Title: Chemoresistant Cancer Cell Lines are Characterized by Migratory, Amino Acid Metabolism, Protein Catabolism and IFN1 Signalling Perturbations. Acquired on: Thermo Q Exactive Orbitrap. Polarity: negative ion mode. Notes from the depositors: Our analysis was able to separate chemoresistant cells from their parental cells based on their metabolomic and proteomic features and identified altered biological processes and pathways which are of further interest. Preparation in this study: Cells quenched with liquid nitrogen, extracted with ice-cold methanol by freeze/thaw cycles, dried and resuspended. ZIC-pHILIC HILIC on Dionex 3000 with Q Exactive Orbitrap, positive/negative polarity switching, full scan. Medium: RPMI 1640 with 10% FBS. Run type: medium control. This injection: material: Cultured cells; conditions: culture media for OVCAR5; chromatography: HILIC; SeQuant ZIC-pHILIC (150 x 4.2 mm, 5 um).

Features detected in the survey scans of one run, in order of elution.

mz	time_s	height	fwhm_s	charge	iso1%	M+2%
399.6649	1680	5.7e5	27	-	-	-
470.6310	1680	3.9e5	35	-	-	-
313.7328	1680	1.9e5	19	-	-	-
472.6293	1681	9.5e5	35	-	-	-
474.6272	1682	9.9e5	34	-	-	-
476.6250	1683	6.4e5	32	-	-	-
389.6908	1683	5.2e5	44	-	-	-
390.7258	1684	3.6e5	39	-	-	-
392.7240	1684	2.7e5	47	-	-	-
388.7278	1684	2.1e5	52	-	-	-
316.6918	1686	4.9e5	37	-	-	-
174.9248	1686	2.0e5	38	-	-	-
318.6891	1691	2.0e5	16	-	-	-
205.7995	1691	2.0e5	12	-	-	-
412.5913	1691	2.0e5	19	-	-	-
205.8686	1693	2.9e5	7	-	-	-
320.7612	1694	1.9e5	26	-	-	-
203.8498	1696	3.5e5	5	-	-	-
386.6973	1697	2.7e5	34	-	-	-
410.6282	1698	2.1e5	38	-	-	-
294.7367	1699	2.0e5	22	-	-	-
139.9172	1700	2.9e5	13	-	-	-
104.9516	1703	2.2e5	45	-	-	-
205.7998	1704	2.6e5	5	-	-	-
203.8023	1704	2.1e5	8	-	-	-
245.9862	1705	2.1e5	47	-	-	-
203.8081	1705	2.1e5	17	-	-	-
190.0043	1706	2.5e5	30	-	-	-
205.7938	1707	2.9e5	19	-	-	-
292.0103	1708	2.8e5	29	-	-	-
371.9428	1710	2.3e5	30	-	-	-
204.8479	1717	3.5e5	69	-	-	-
317.7619	1717	2.0e5	11	-	-	-
210.8630	1718	1.1e6	143	-	-	-
121.9305	1718	7.6e5	78	-	-	-
290.0125	1718	4.9e5	91	-	-	-
212.8613	1718	1.1e6	126	-	-	-
340.7284	1718	5.3e5	76	-	-	-
404.6479	1719	3.0e5	44	-	-	-
123.9287	1720	4.0e5	43	-	-	-
137.0351	1720	2.2e5	12	-	-	-
202.8500	1721	3.2e5	58	-	-	-
96.9328	1721	3.1e5	12	-	-	-
113.9174	1722	2.8e5	52	-	-	-
185.1052	1722	2.2e5	13	-	-	-
320.7195	1725	5.0e5	86	-	-	-
186.8713	1725	2.3e5	51	-	-	-
207.8497	1726	2.3e5	13	-	-	-
552.5522	1726	2.2e5	35	-	-	-
115.9151	1728	2.3e5	36	-	-	-
506.5622	1728	2.0e5	42	-	-	-
262.7943	1728	2.0e5	39	-	-	-
95.9513	1728	3.0e5	51	-	-	-
214.8590	1729	3.6e5	10	-	-	-
97.9495	1730	2.7e5	12	-	-	-
400.6517	1731	6.6e5	78	-	-	-
258.7979	1732	2.2e6	89	-	-	-
171.8710	1732	3.0e5	36	-	-	-
89.0241	1733	1.0e6	18	-	-	-
230.8528	1733	8.6e5	48	-	-	-
285.7640	1733	6.5e5	56	-	-	-
205.8158	1733	5.8e5	84	-	-	-
205.8638	1733	5.6e5	5	-	-	-
203.8183	1733	5.5e5	67	-	-	-
203.8657	1733	4.7e5	8	-	-	-
287.7619	1733	4.1e5	48	-	-	-
233.8265	1733	2.4e5	74	-	-	-
294.7368	1733	2.3e5	26	-	-	-
369.9439	1733	2.3e5	85	-	-	-
546.5017	1733	2.2e5	57	-	-	-
278.7967	1734	8.5e5	96	-	-	-
342.7260	1734	2.1e5	53	-	-	-
322.7178	1735	3.4e5	38	-	-	-
402.6494	1736	5.8e5	74	-	-	-
119.9513	1736	4.4e5	99	-	-	-
169.8730	1736	3.5e5	80	-	-	-
508.5607	1736	2.6e5	44	-	-	-
260.7958	1737	1.1e6	77	-	-	-
301.7321	1738	2.2e6	78	-	-	-
232.8510	1738	7.5e5	47	-	-	-
203.8498	1738	5.2e5	37	-	-	-
143.9185	1739	9.4e5	113	-	-	-
283.7661	1739	4.2e5	55	-	-	-
188.8695	1739	2.3e5	40	-	-	-
280.7950	1739	1.9e5	72	-	-	-
206.8362	1739	1.0e6	119	-	-	-
372.6980	1739	2.0e5	43	-	-	-
338.7299	1740	7.6e5	75	-	-	-
374.6964	1740	3.1e5	49	-	-	-
544.5037	1740	2.5e5	56	-	-	-
318.6892	1740	2.0e5	14	-	-	-
208.8333	1741	4.9e5	78	-	-	-
205.8054	1741	4.0e5	34	-	-	-
180.8639	1742	1.2e6	83	-	-	-
204.8377	1742	8.4e5	107	-	-	-
203.8080	1742	3.6e5	23	-	-	-
207.8497	1742	3.1e5	30	-	-	-
403.6261	1743	3.3e5	26	-	-	-
327.6889	1743	3.0e5	12	-	-	-
226.7987	1743	2.2e5	37	-	-	-
256.7997	1744	1.8e6	86	-	-	-
205.8115	1744	7.4e5	127	-	-	-
276.7985	1745	1.9e6	132	-	-	-
307.7255	1745	1.4e6	80	-	-	-
250.8167	1745	1.1e6	59	-	-	-
248.8189	1745	6.9e5	65	-	-	-
203.8140	1745	5.9e5	142	-	-	-
205.8693	1745	5.2e5	4	-	-	-
252.8146	1745	4.9e5	14	-	-	-
205.7996	1745	4.8e5	8	-	-	-
203.8701	1745	4.6e5	12	-	-	-
203.8023	1745	4.5e5	10	-	-	-
205.8578	1745	3.5e5	61	-	-	-
376.6946	1745	3.1e5	21	-	-	-
275.8377	1745	2.1e5	48	-	-	-
187.8389	1746	3.2e5	87	-	-	-
309.7232	1746	3.2e5	23	-	-	-
398.6546	1747	5.0e5	75	-	-	-
189.8369	1747	3.8e5	92	-	-	-
231.8290	1747	2.4e5	62	-	-	-
320.7614	1747	2.2e5	11	-	-	-
401.6290	1747	2.2e5	57	-	-	-
206.8268	1747	2.0e5	12	-	-	-
336.7322	1748	4.9e5	69	-	-	-
542.5049	1749	2.0e5	13	-	-	-
205.8478	1749	6.6e5	31	-	-	-
741.5011	1749	2.3e5	11	-	-	-
203.8597	1751	3.0e5	30	-	-	-
221.1541	1751	2.0e5	66	-	-	-
141.9203	1752	2.0e6	119	-	-	-
188.8287	1756	2.3e5	82	-	-	-
205.8055	1757	4.0e5	9	-	-	-
188.8694	1757	2.1e5	21	-	-	-
94.9803	1759	5.7e5	65	-	-	-
89.0241	1760	1.1e6	65	-	-	-
121.9495	1760	2.2e5	75	-	-	-
205.8687	1760	2.4e5	11	-	-	-
98.9372	1760	1.9e5	66	-	-	-
294.7987	1761	3.2e5	16	-	-	-
139.8967	1762	4.3e5	66	-	-	-
175.8595	1763	2.2e5	24	-	-	-
183.1384	1764	2.2e5	54	-	-	-
245.9859	1764	2.1e5	19	-	-	-
262.7944	1766	1.9e5	13	-	-	-
390.6648	1767	6.0e5	77	-	-	-
292.0102	1767	2.1e5	12	-	-	-
214.7864	1767	1.9e5	13	-	-	-
231.8291	1770	2.4e5	59	-	-	-
392.6625	1772	1.4e6	93	-	-	-
396.6578	1772	7.2e5	80	-	-	-
186.9052	1773	6.9e5	74	-	-	-
322.7580	1774	2.5e5	56	-	-	-
416.6214	1774	2.2e5	33	-	-	-
320.7613	1774	2.1e5	29	-	-	-
506.5623	1774	1.9e5	21	-	-	-
394.6601	1775	1.3e6	77	-	-	-
226.8402	1775	2.2e5	33	-	-	-
205.8684	1776	4.5e5	5	-	-	-
536.4463	1777	2.0e5	9	-	-	-
200.8270	1777	1.9e5	28	-	-	-
239.8186	1779	4.7e5	94	-	-	-
203.8186	1780	3.0e5	54	-	-	-
205.8646	1780	4.7e5	6	-	-	-
203.8665	1780	4.2e5	6	-	-	-
205.8056	1781	3.3e5	20	-	-	-
203.8082	1781	2.9e5	24	-	-	-
186.8309	1783	1.9e5	35	-	-	-
369.9443	1784	1.9e5	12	-	-	-
294.7364	1785	2.9e5	39	-	-	-
339.7492	1787	2.2e5	62	-	-	-
188.9034	1788	3.1e5	46	-	-	-
292.7326	1789	3.8e5	110	-	-	-
113.9174	1789	2.3e5	7	-	-	-
213.1856	1789	1.9e5	14	-	-	-
98.9302	1790	2.1e5	15	-	-	-
228.8289	1791	9.6e5	149	-	-	-
203.8668	1791	3.0e5	5	-	-	-
203.7968	1791	2.2e5	12	-	-	-
205.7944	1791	3.0e5	15	-	-	-
180.9343	1793	3.5e5	70	-	-	-
284.8033	1793	3.1e5	10	-	-	-
141.8944	1793	2.7e5	15	-	-	-
187.8574	1793	1.9e5	5	-	-	-
96.9324	1794	2.1e5	17	-	-	-
202.8500	1795	2.4e5	25	-	-	-
321.7574	1796	2.9e5	119	-	-	-
132.8633	1796	2.0e5	14	-	-	-
287.7969	1797	2.3e5	24	-	-	-
182.9320	1799	2.6e5	54	-	-	-
132.9290	1799	2.0e5	32	-	-	-
176.8600	1800	1.9e5	12	-	-	-
263.7774	1801	2.4e5	34	-	-	-
219.8635	1802	2.1e5	44	-	-	-
171.1023	1802	1.9e5	15	-	-	-
299.7631	1803	3.1e5	66	-	-	-
320.7615	1803	2.0e5	6	-	-	-
207.8497	1803	1.9e5	6	-	-	-
406.6996	1803	1.9e5	26	-	-	-
139.9173	1805	2.8e5	24	-	-	-
298.7249	1806	2.0e5	10	-	-	-
205.8685	1808	3.4e5	5	-	-	-
286.8015	1808	3.3e5	26	-	-	-
205.8162	1809	3.6e5	28	-	-	-
205.7931	1811	2.0e5	17	-	-	-
205.8652	1811	3.7e5	5	-	-	-
263.7775	1811	2.3e5	19	-	-	-
632.3475	1811	2.0e5	15	-	-	-
246.8041	1811	2.0e5	18	-	-	-
510.4899	1812	2.0e5	17	-	-	-
214.7865	1813	2.2e5	34	-	-	-
221.8616	1815	2.4e5	63	-	-	-
98.9302	1815	2.0e5	34	-	-	-
503.5571	1816	2.5e5	87	-	-	-
187.8574	1816	2.2e5	24	-	-	-
419.5928	1816	2.0e5	9	-	-	-
203.7958	1817	2.0e5	15	-	-	-
317.7288	1818	1.9e5	15	-	-	-
115.0398	1819	2.4e5	8	-	-	-
402.6491	1819	2.4e5	20	-	-	-
416.6213	1820	3.3e5	44	-	-	-
475.6302	1820	2.3e5	11	-	-	-
203.8687	1821	5.7e5	10	-	-	-
205.8669	1821	5.3e5	9	-	-	-
205.8003	1821	2.8e5	8	-	-	-
177.0916	1821	2.4e5	24	-	-	-
285.7644	1821	2.0e5	15	-	-	-
139.9173	1821	2.3e5	25	-	-	-
132.8635	1825	2.3e5	19	-	-	-
381.2027	1826	2.6e5	49	-	-	-
176.0712	1826	2.2e5	19	-	-	-
367.7294	1827	2.2e5	26	-	-	-
187.8574	1828	2.2e5	48	-	-	-
138.9260	1828	1.9e5	12	-	-	-
309.1727	1830	2.3e5	35	-	-	-
214.7865	1831	2.3e5	17	-	-	-
214.8589	1833	2.1e5	34	-	-	-
243.8140	1833	2.0e5	12	-	-	-
416.5872	1833	1.9e5	32	-	-	-
322.7581	1834	2.8e5	38	-	-	-
123.8968	1834	2.4e5	55	-	-	-
154.0869	1834	2.2e5	116	-	-	-
203.8084	1834	2.1e5	10	-	-	-
294.1790	1834	2.0e5	11	-	-	-
320.7613	1834	1.9e5	12	-	-	-
404.6645	1835	2.3e5	6	-	-	-
123.9287	1835	1.9e5	8	-	-	-
583.5235	1838	2.1e5	9	-	-	-
549.2703	1839	2.3e5	35	-	-	-
394.6952	1841	2.2e5	15	-	-	-
219.8635	1844	2.3e5	28	-	-	-
512.4878	1844	2.2e5	15	-	-	-
214.7865	1846	2.4e5	11	-	-	-
212.8446	1846	2.1e5	27	-	-	-
510.4902	1847	1.9e5	16	-	-	-
233.8266	1848	2.1e5	15	-	-	-
286.8015	1848	1.9e5	5	-	-	-
572.5256	1849	2.1e5	33	-	-	-
579.5271	1849	1.9e5	15	-	-	-
171.1023	1850	2.7e5	47	-	-	-
263.7774	1850	2.4e5	7	-	-	-
567.5569	1850	2.1e5	17	-	-	-
324.7707	1851	2.4e5	11	-	-	-
299.7630	1851	2.1e5	9	-	-	-
538.4429	1853	2.0e5	8	-	-	-
336.7322	1855	1.9e5	14	-	-	-
203.8595	1856	2.2e5	10	-	-	-
515.3312	1857	2.4e5	67	-	-	-
220.7901	1859	3.1e5	123	-	-	-
132.8635	1859	3.0e5	15	-	-	-
230.7534	1859	2.2e5	17	-	-	-
114.9318	1859	2.0e5	10	-	-	-
320.7615	1859	2.0e5	15	-	-	-
583.5228	1860	2.9e5	17	-	-	-
176.0711	1860	1.9e5	24	-	-	-
404.6632	1862	2.5e5	13	-	-	-
205.7998	1862	2.4e5	11	-	-	-
98.9665	1863	7.6e5	119	-	-	-
322.7583	1863	3.0e5	19	-	-	-
183.1384	1863	2.2e5	5	-	-	-
365.7309	1864	2.9e5	43	-	-	-
310.7137	1864	2.3e5	71	-	-	-
421.5913	1864	1.9e5	12	-	-	-
205.8666	1865	4.5e5	12	-	-	-
409.6545	1865	2.3e5	24	-	-	-
219.8635	1865	2.0e5	15	-	-	-
203.8687	1868	4.4e5	31	-	-	-
381.2022	1868	2.2e5	26	-	-	-
549.2703	1869	2.4e5	23	-	-	-
624.3557	1869	2.0e5	7	-	-	-
499.5613	1871	2.8e5	66	-	-	-
240.7531	1871	2.3e5	35	-	-	-
294.8191	1871	2.0e5	11	-	-	-
294.7365	1871	2.3e5	8	-	-	-
367.7287	1871	1.9e5	11	-	-	-
232.7874	1872	3.3e5	7	-	-	-
400.6512	1873	2.0e5	13	-	-	-
309.1726	1874	2.4e5	44	-	-	-
232.7241	1875	1.9e5	12	-	-	-
572.5251	1877	2.7e5	7	-	-	-
317.7618	1878	2.1e5	13	-	-	-
205.7995	1879	2.9e5	15	-	-	-
115.0397	1879	2.8e5	14	-	-	-
216.7840	1879	2.2e5	14	-	-	-
479.6581	1879	2.0e5	9	-	-	-
416.6211	1880	2.3e5	38	-	-	-
416.5873	1881	2.3e5	39	-	-	-
221.8617	1881	2.1e5	14	-	-	-
205.8673	1884	4.0e5	23	-	-	-
203.8019	1884	2.3e5	12	-	-	-
230.7533	1884	2.0e5	17	-	-	-
263.7773	1884	1.8e5	18	-	-	-
392.6981	1885	3.0e5	19	-	-	-
100.9853	1886	4.9e5	68	-	-	-
579.5279	1886	3.1e5	29	-	-	-
132.8636	1886	3.1e5	15	-	-	-
499.5613	1886	2.2e5	5	-	-	-
477.6286	1886	2.1e5	10	-	-	-
324.7702	1886	2.1e5	12	-	-	-
225.1490	1886	2.0e5	15	-	-	-
574.5236	1886	1.9e5	15	-	-	-
332.6801	1888	2.3e5	8	-	-	-
163.8817	1889	2.5e5	16	-	-	-
299.7630	1889	2.4e5	44	-	-	-
223.8096	1889	2.4e5	6	-	-	-
232.7874	1890	3.1e5	15	-	-	-
567.5564	1890	3.0e5	18	-	-	-
321.7574	1890	2.0e5	15	-	-	-
332.6385	1890	1.9e5	15	-	-	-
168.0497	1890	2.2e5	21	-	-	-
121.0291	1890	2.1e5	25	-	-	-
402.6662	1892	2.4e5	15	-	-	-
203.8140	1894	2.8e5	7	-	-	-
510.4903	1894	2.2e5	17	-	-	-
317.7289	1894	2.1e5	43	-	-	-
219.8635	1896	2.3e5	22	-	-	-
332.6799	1896	2.0e5	8	-	-	-
132.8635	1897	3.2e5	11	-	-	-
243.8138	1897	2.1e5	24	-	-	-
189.8369	1899	2.1e5	32	-	-	-
512.4875	1901	2.0e5	15	-	-	-
367.7282	1902	1.9e5	15	-	-	-
96.9385	1903	2.4e5	15	-	-	-
230.7534	1905	2.2e5	16	-	-	-
171.1023	1907	3.0e5	23	-	-	-
232.7242	1910	2.4e5	10	-	-	-
205.7993	1910	2.4e5	10	-	-	-
212.8233	1910	2.2e5	10	-	-	-
